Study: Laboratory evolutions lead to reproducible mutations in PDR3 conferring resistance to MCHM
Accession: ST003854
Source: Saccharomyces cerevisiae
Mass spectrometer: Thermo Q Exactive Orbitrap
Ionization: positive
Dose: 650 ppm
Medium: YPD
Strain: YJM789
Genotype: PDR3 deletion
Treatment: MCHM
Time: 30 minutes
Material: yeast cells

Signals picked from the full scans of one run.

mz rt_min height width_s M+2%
144.982 0.14 8.7e6 55 -
245.136 0.18 6.7e7 2 -
268.212 0.18 3.9e7 2 -
83.061 0.18 2.4e7 9 -
223.154 0.18 2.2e7 2 -
289.162 0.18 1.5e7 2 -
421.317 0.18 3.1e6 3 -
240.181 0.20 2.5e8 2 -
284.207 0.20 7.9e7 2 -
312.238 0.20 1.2e7 2 -
432.238 0.20 6.7e6 3 -
460.270 0.20 5.1e6 3 -
254.196 0.20 3.0e6 3 -
102.128 0.21 1.5e7 5 -
138.055 0.21 8.9e6 3 -
180.102 0.21 6.8e6 2 -
165.112 0.21 3.9e6 3 -
181.097 0.21 2.9e6 2 -
83.061 0.22 2.7e7 41 -
61.040 0.22 1.7e7 9 -
74.097 0.22 1.2e7 4 -
60.045 0.22 1.1e7 4 -
100.076 0.22 9.9e6 4 -
243.134 0.22 9.0e6 4 -
86.061 0.22 4.2e6 2 -
111.520 0.22 3.4e6 3 -
111.021 0.22 3.4e6 7 6
132.102 0.22 3.1e6 3 -
215.049 0.22 3.0e6 2 -
144.048 0.25 4.0e6 3 -
124.040 0.27 4.3e7 5 -
155.082 0.29 2.3e7 2 1
220.118 0.31 1.2e7 8 -
130.050 0.32 5.5e7 6 1
171.077 0.32 5.4e6 5 -
64.017 0.33 2.2e7 6 -
105.043 0.35 9.9e6 8 -
101.072 0.35 9.2e6 15 -
129.066 0.35 3.7e6 4 -
123.056 0.36 4.5e7 3 -
